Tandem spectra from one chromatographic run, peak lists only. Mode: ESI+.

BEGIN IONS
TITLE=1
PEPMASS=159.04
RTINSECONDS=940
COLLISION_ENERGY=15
142.04 100
127.02 83
159.04 79
78.98 75
135.00 58
116.99 53
87.01 40
76.31 37
113.25 33
159.05 33
END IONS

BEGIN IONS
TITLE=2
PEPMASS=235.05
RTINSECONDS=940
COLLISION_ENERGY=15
139.95 100
235.05 67
146.95 66
219.01 58
113.10 48
138.95 47
104.95 47
205.26 43
178.13 39
166.94 35
END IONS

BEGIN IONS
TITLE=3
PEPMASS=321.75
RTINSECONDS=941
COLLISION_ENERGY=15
207.37 100
113.11 97
170.62 89
222.42 89
278.11 89
97.07 88
83.09 76
281.05 76
192.13 74
99.09 70
END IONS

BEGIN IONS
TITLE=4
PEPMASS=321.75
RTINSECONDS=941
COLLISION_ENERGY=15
307.16 100
168.14 47
278.12 29
99.09 25
229.97 23
199.19 21
217.09 21
187.10 19
278.47 17
112.07 17
END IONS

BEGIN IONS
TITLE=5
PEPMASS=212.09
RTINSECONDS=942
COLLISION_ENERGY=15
168.37 100
95.01 78
58.22 63
102.71 61
123.89 61
113.10 36
207.79 36
211.94 34
127.71 33
144.64 33
END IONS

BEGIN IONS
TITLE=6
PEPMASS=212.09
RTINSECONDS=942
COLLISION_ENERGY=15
141.28 100
121.07 94
148.17 84
119.02 74
202.81 74
184.67 72
87.09 67
118.09 60
80.99 58
117.00 50
END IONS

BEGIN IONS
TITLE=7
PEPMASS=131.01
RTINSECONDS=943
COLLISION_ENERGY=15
54.15 100
131.01 85
92.41 77
117.90 77
56.90 64
91.06 58
99.87 55
118.00 53
93.15 50
67.13 45
END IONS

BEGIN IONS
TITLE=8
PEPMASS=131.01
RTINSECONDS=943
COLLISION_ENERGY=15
51.37 100
119.04 54
55.86 40
117.05 37
END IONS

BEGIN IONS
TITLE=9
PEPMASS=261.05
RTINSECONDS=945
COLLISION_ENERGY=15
78.99 100
217.92 70
215.71 61
51.23 59
176.10 59
138.95 58
152.99 57
146.99 56
153.46 52
227.08 50
END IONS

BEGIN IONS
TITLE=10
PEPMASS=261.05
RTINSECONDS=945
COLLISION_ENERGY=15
122.95 100
72.77 70
173.17 70
200.99 51
157.56 44
178.07 44
224.16 42
70.07 41
180.57 35
124.64 33
END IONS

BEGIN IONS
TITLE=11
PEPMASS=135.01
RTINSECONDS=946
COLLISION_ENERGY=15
109.34 100
74.22 71
52.84 55
63.55 54
55.43 47
58.54 44
99.32 44
107.69 42
100.00 40
99.04 35
END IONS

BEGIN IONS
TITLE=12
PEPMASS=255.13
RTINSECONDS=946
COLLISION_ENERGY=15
238.10 100
202.08 65
138.95 50
78.98 47
202.09 38
215.25 32
239.10 28
255.13 28
238.15 21
160.04 18
END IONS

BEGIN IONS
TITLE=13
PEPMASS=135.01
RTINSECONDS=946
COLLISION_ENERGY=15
135.01 100
120.60 96
127.10 50
78.98 41
END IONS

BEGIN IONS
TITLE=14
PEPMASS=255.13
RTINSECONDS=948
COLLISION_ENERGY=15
202.08 100
138.95 72
238.10 68
238.11 53
160.04 50
157.03 35
212.09 30
139.95 29
126.10 27
255.13 27
END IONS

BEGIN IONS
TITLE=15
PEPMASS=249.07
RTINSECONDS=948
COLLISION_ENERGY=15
183.20 100
224.92 72
209.06 67
211.84 64
242.85 42
170.13 38
189.86 34
124.07 31
129.61 30
141.81 29
END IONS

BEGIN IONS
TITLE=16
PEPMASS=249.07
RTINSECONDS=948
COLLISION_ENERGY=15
154.10 100
85.49 93
178.59 85
198.98 67
160.04 61
157.54 52
156.01 43
END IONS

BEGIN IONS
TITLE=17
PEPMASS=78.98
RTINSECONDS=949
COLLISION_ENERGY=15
73.75 100
73.73 88
75.39 34
58.02 29
END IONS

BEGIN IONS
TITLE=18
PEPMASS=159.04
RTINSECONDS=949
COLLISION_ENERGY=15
86.51 100
147.02 100
121.43 98
90.17 96
64.99 87
59.42 86
64.82 80
74.30 73
83.74 73
107.05 71
END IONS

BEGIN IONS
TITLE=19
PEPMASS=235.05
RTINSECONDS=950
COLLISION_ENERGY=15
235.05 100
194.97 86
205.21 85
184.95 77
125.11 61
138.95 56
147.39 45
121.20 42
205.98 42
146.95 39
END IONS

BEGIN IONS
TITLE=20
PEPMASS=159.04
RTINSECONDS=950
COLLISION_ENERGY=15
117.00 100
135.29 93
89.00 80
141.03 42
127.02 38
101.00 34
159.04 29
116.02 26
87.02 24
129.03 22
END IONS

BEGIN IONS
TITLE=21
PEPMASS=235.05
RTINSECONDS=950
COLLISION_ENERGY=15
138.95 100
235.05 54
156.96 38
157.04 35
194.97 31
62.99 28
166.94 28
125.13 16
196.90 16
86.70 14
END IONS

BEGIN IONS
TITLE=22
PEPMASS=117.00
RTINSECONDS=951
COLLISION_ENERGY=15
96.82 100
72.89 97
57.99 92
65.80 86
89.48 83
60.93 76
111.89 76
53.75 76
91.34 72
103.99 66
END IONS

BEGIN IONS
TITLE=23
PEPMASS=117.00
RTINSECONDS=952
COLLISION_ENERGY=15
52.46 100
END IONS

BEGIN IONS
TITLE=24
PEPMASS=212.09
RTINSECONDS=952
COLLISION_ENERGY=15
78.98 100
186.29 75
210.14 55
199.18 45
57.83 41
97.48 41
164.64 41
100.39 40
120.34 39
123.59 39
END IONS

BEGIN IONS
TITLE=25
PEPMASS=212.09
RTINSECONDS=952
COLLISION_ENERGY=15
120.48 100
195.06 50
103.02 47
147.04 47
147.16 43
176.07 42
121.56 39
151.11 39
156.96 33
167.39 32
END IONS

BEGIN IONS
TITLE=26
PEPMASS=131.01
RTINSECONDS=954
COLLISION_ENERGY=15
128.84 100
102.25 75
95.20 65
51.56 48
58.09 48
110.46 48
79.67 46
121.33 43
62.99 37
72.22 36
END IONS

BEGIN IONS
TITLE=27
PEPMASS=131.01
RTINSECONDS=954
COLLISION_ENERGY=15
88.69 100
109.84 71
78.98 67
79.05 21
END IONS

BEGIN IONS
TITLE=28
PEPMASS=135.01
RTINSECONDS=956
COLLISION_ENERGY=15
125.51 100
94.04 67
62.99 59
125.78 43
95.75 36
END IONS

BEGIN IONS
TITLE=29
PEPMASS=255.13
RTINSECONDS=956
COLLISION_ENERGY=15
238.10 100
138.95 84
202.08 83
78.99 37
70.87 33
134.03 18
87.09 17
133.76 17
156.14 16
158.06 16
END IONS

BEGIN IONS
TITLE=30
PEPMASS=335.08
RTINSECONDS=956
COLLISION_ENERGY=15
138.95 100
261.05 75
164.96 47
139.95 36
158.97 36
177.00 30
159.04 28
219.01 27
176.97 27
122.95 24
END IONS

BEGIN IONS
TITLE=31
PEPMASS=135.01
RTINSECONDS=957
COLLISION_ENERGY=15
135.01 100
76.00 42
END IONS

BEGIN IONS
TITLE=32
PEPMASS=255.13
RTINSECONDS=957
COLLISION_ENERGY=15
202.08 100
238.10 50
78.99 39
138.95 32
156.96 30
223.04 21
100.08 17
141.94 15
176.07 13
239.10 13
END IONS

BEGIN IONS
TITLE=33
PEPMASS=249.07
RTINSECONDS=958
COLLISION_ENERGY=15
93.39 100
148.19 76
224.19 75
65.60 61
133.03 60
170.44 53
57.29 51
188.02 48
142.30 46
223.11 45
END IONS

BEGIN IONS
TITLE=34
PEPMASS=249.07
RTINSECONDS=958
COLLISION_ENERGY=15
249.07 100
214.75 88
199.41 79
106.10 75
104.99 67
164.40 63
174.98 59
136.21 57
106.47 55
74.06 47
END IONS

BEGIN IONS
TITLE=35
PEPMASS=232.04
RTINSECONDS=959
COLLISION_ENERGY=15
61.21 100
220.11 70
66.85 65
106.04 65
159.04 57
134.19 53
62.95 52
84.67 51
110.00 51
90.59 47
END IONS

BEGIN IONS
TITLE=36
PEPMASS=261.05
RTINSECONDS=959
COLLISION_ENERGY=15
212.09 100
201.00 89
134.62 67
132.55 64
123.09 58
159.11 58
186.75 58
140.98 53
108.06 47
128.73 44
END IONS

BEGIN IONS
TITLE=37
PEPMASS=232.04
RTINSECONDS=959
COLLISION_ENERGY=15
194.90 100
116.46 59
133.97 36
178.91 33
106.96 27
165.96 21
80.98 21
178.90 21
195.09 21
215.00 20
END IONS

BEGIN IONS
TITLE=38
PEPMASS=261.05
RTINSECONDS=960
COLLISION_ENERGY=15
201.00 100
175.98 37
219.01 37
120.94 20
104.95 17
148.97 17
244.12 15
208.94 13
END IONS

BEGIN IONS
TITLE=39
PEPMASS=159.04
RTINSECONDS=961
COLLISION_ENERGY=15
141.03 100
54.60 59
110.06 56
115.46 51
159.04 44
146.25 42
52.83 40
85.01 40
64.52 38
133.31 36
END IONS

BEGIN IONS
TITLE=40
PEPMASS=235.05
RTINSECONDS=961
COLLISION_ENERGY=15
194.97 100
138.95 91
149.97 82
235.05 81
106.10 63
202.09 62
107.06 59
133.61 54
111.27 49
123.08 46
END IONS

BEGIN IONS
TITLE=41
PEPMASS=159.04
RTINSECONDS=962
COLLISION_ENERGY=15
159.04 100
85.01 72
65.04 69
87.03 63
113.00 63
87.02 49
97.01 48
81.01 41
90.00 41
117.00 41
END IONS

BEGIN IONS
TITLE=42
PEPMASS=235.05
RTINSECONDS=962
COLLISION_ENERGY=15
138.95 100
162.97 29
190.97 19
202.00 18
235.05 17
163.87 15
103.01 14
122.96 14
152.12 14
118.08 13
END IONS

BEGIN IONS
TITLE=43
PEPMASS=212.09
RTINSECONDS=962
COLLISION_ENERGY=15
126.09 100
78.99 87
62.57 86
176.07 86
119.98 78
144.20 76
103.02 72
128.03 72
132.50 70
138.95 70
END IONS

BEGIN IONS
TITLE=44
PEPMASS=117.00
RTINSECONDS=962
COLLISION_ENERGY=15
117.16 100
60.29 45
END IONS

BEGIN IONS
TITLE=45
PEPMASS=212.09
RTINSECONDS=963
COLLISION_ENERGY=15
176.07 100
212.09 30
140.12 27
128.58 21
94.06 20
78.98 18
159.04 18
139.12 15
154.12 13
119.02 12
END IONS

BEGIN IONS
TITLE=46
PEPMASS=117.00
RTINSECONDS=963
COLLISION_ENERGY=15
106.51 100
END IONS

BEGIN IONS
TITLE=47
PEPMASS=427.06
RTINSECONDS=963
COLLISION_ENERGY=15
391.04 100
260.98 51
394.28 36
234.31 31
238.10 31
52.11 30
78.96 28
140.96 28
202.54 28
381.13 27
END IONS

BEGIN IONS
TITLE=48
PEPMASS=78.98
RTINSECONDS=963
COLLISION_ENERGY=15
79.29 100
END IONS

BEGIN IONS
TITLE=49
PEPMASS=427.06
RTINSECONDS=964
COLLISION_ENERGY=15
391.04 100
423.01 99
232.92 89
202.96 78
414.14 76
139.97 72
335.01 52
317.00 50
420.33 48
199.02 46
END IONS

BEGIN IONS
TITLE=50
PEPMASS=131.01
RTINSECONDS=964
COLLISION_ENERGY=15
62.95 100
71.30 66
105.54 60
65.94 52
131.05 48
58.16 43
114.68 40
51.85 38
93.32 36
111.32 35
END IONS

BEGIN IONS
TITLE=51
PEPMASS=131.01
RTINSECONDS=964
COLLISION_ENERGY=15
57.93 100
105.00 65
62.78 43
131.01 38
72.86 37
78.99 26
94.81 24
59.74 22
76.92 22
77.83 22
END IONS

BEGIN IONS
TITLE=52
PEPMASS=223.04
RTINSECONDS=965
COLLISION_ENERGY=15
146.92 100
101.94 84
151.73 80
122.22 74
190.83 66
74.18 64
85.50 58
152.58 56
93.67 55
161.38 52
END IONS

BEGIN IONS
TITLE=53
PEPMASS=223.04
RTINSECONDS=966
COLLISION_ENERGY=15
97.07 100
182.16 81
98.98 78
215.00 78
184.17 74
60.10 70
97.31 56
END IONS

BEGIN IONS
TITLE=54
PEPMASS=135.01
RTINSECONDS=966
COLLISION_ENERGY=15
101.23 100
68.14 96
127.56 96
68.67 89
79.39 85
65.13 80
89.34 74
98.10 67
77.31 67
131.20 61
END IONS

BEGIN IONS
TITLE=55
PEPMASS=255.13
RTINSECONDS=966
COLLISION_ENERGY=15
117.10 100
118.09 92
156.96 90
238.10 82
167.98 71
114.11 55
176.07 55
238.11 52
134.94 48
138.95 47
END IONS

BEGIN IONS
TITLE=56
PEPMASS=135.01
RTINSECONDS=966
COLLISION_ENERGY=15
66.03 100
102.55 93
119.99 65
END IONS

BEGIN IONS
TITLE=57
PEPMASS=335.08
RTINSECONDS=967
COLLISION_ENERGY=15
138.95 100
219.01 72
122.95 44
215.00 43
261.05 38
159.04 37
140.97 32
158.97 27
214.03 25
163.99 21
END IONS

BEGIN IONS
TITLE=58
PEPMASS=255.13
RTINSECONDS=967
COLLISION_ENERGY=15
238.10 100
138.95 86
202.08 57
112.10 43
157.95 42
156.96 38
198.06 38
184.07 34
161.91 32
213.15 32
END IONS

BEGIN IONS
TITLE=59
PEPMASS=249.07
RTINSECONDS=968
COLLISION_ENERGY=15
74.18 100
162.87 37
67.87 36
242.35 34
63.51 33
66.44 27
206.63 27
148.73 23
53.70 22
119.35 22
END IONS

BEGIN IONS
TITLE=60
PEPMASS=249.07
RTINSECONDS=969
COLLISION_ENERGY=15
200.54 100
84.08 71
194.90 67
175.01 65
106.06 62
130.94 62
219.51 46
249.07 44
136.05 44
233.61 40
END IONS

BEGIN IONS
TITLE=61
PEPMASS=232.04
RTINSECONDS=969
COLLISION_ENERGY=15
116.93 100
213.13 60
63.42 57
93.99 57
142.11 49
158.98 44
224.86 42
105.00 41
89.43 37
117.93 35
END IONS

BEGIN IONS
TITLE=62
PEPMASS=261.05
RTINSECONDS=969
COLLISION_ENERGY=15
114.53 100
129.69 95
59.32 83
226.76 78
148.87 66
209.02 66
94.90 61
178.15 61
92.25 59
56.65 53
END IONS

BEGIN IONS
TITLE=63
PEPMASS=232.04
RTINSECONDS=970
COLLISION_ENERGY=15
157.82 100
158.97 90
215.00 69
135.01 61
140.96 61
101.00 58
139.41 58
114.01 55
117.00 52
131.01 49
END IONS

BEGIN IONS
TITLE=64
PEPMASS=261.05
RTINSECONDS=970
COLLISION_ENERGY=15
143.08 100
122.95 86
148.95 78
162.15 78
138.95 72
227.08 62
146.95 54
225.10 48
118.01 45
121.73 44
END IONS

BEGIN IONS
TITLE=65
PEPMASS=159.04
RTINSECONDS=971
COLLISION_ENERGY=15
113.00 100
154.19 59
85.57 54
54.26 49
69.03 47
52.68 45
66.68 45
156.63 43
71.30 41
76.99 41
END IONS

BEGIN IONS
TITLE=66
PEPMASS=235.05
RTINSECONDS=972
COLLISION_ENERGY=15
138.95 100
154.90 47
156.96 45
224.60 44
120.10 40
91.19 31
167.98 30
111.02 28
164.96 25
164.97 24
END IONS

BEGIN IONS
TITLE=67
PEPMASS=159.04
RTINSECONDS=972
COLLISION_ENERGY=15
115.02 100
101.00 65
87.03 56
67.06 47
99.10 39
87.99 28
119.06 28
96.75 26
141.03 26
111.03 24
END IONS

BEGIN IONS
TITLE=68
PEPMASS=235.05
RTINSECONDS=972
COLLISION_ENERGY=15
138.95 100
235.05 36
164.96 22
122.95 20
219.01 20
178.98 19
139.95 18
133.30 18
138.76 18
78.98 17
END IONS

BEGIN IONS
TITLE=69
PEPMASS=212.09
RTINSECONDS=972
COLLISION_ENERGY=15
111.81 100
104.04 65
114.51 64
85.24 50
188.55 45
174.05 44
84.01 43
80.90 42
187.64 41
50.25 36
END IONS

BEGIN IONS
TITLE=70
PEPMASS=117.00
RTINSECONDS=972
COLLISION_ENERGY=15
70.16 100
94.27 100
111.63 51
END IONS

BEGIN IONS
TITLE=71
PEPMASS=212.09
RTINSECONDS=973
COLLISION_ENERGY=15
176.07 100
135.01 90
78.98 89
56.84 84
159.04 82
144.12 63
202.09 60
156.01 56
78.99 55
119.01 47
END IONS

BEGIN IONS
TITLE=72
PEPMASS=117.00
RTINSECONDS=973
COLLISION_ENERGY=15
53.99 100
82.78 68
68.01 28
101.00 20
END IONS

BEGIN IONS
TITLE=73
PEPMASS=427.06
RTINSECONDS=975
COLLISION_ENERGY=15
391.04 100
158.97 88
218.94 77
260.98 69
320.72 62
358.28 59
255.26 48
232.16 44
93.16 43
130.47 43
END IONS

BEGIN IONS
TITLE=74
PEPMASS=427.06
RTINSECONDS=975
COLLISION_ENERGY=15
304.12 100
391.05 89
391.04 87
260.99 74
349.75 63
392.04 63
185.00 50
423.12 41
317.00 41
324.66 36
END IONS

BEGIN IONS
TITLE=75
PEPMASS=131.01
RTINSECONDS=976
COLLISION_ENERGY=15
73.58 100
111.98 83
110.04 78
67.64 74
113.71 62
116.60 45
58.71 43
57.31 42
108.59 42
50.18 40
END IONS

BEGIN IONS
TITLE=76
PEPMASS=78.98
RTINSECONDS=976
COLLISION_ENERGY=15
60.55 100
56.22 59
63.41 50
END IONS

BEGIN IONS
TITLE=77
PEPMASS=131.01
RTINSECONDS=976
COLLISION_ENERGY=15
113.00 100
131.01 97
101.92 73
62.99 60
END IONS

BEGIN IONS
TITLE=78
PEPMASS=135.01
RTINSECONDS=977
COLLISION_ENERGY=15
78.33 100
133.05 100
81.01 70
131.72 54
75.02 50
64.38 46
78.99 44
62.99 28
END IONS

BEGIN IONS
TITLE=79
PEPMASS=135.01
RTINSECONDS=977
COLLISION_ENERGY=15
84.48 100
86.71 69
135.01 41
105.00 32
118.92 23
END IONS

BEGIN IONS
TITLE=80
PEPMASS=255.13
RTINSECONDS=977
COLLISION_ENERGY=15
188.68 100
167.86 51
193.64 49
68.66 46
138.95 44
232.15 40
249.29 38
108.05 37
88.58 35
110.11 35
END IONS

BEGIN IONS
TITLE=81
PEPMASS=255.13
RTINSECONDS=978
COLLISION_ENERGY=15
138.95 100
113.11 32
78.99 29
202.09 24
195.07 20
234.40 15
183.01 14
255.13 13
124.25 12
225.11 12
END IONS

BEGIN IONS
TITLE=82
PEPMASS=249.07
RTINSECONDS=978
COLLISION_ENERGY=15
83.86 100
77.21 82
108.77 74
76.61 64
100.00 54
225.52 51
135.47 44
97.79 43
121.96 42
99.63 42
END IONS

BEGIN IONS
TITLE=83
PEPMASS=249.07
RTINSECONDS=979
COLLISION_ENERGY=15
99.03 100
170.44 59
134.94 45
168.15 45
159.04 42
85.08 41
115.70 32
226.73 31
162.68 28
62.57 25
END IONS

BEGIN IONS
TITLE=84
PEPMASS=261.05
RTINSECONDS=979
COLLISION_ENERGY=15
89.28 100
131.69 51
222.46 41
238.10 41
111.24 40
202.10 40
154.75 37
105.68 35
98.48 32
163.80 30
END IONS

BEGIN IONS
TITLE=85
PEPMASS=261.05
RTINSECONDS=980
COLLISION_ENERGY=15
125.14 100
69.04 95
151.98 81
217.98 79
84.08 70
136.93 67
190.98 65
224.28 65
222.57 60
122.96 58
END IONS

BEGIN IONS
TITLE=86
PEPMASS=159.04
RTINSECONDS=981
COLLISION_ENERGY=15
101.26 100
159.05 60
80.05 54
93.46 52
159.04 48
133.40 47
62.99 45
103.02 42
72.59 39
117.00 37
END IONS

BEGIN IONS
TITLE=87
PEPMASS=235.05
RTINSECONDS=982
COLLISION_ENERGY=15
138.95 100
235.06 33
120.94 25
103.07 23
235.05 22
87.09 20
218.99 18
113.11 18
156.96 17
164.96 16
END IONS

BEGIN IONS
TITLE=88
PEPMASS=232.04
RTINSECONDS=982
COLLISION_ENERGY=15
215.00 100
180.04 81
86.06 63
57.03 58
143.42 58
197.08 54
161.04 50
217.05 50
160.03 44
70.15 40
END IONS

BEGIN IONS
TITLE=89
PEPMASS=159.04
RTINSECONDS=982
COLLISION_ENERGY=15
129.03 100
141.03 93
159.04 55
117.00 49
113.00 47
119.01 46
62.99 42
104.02 34
57.17 32
93.03 32
END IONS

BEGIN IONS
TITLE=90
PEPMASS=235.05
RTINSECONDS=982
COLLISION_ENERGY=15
138.95 100
113.11 86
138.95 83
156.95 76
180.98 60
130.75 57
166.94 53
210.17 53
164.96 51
87.01 46
END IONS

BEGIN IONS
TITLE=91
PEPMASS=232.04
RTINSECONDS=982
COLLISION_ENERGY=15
116.96 100
230.10 41
104.57 39
84.07 38
142.28 32
158.98 31
140.96 30
160.90 30
187.12 24
62.01 24
END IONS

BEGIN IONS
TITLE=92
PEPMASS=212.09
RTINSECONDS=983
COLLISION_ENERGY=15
63.65 100
78.98 65
80.18 61
82.72 57
155.27 55
96.10 49
65.09 44
112.64 42
206.76 41
71.20 37
END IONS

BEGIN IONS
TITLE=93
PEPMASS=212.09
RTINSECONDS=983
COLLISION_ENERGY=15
78.98 100
139.09 85
180.06 72
143.94 68
192.17 62
90.00 60
206.09 58
119.02 43
103.02 40
102.20 34
END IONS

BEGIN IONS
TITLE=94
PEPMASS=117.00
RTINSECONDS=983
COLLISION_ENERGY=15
65.25 100
61.80 81
93.23 74
72.59 67
52.16 65
88.90 59
63.34 57
52.25 56
51.50 54
63.09 50
END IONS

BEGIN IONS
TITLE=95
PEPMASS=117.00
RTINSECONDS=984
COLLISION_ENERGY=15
105.31 100
107.88 96
114.20 87
91.05 83
104.46 61
END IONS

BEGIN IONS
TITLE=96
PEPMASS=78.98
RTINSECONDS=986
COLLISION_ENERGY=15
63.39 100
57.41 71
71.43 71
70.60 57
75.79 54
55.71 37
78.88 34
73.94 33
59.60 32
56.14 24
END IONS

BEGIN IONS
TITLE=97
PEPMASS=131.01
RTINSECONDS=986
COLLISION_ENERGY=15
72.25 100
59.64 46
53.92 45
69.29 29
END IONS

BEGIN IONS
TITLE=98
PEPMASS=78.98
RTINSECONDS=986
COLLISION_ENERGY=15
77.35 100
END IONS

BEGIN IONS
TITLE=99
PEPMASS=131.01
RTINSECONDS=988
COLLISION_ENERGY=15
79.06 100
78.99 95
105.00 73
END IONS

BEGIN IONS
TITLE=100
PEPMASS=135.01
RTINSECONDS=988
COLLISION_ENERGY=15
78.98 100
62.99 62
80.45 37
132.99 33
66.03 29
72.25 26
95.50 26
89.83 24
118.70 24
END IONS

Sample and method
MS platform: Waters SYNAPT G2-S
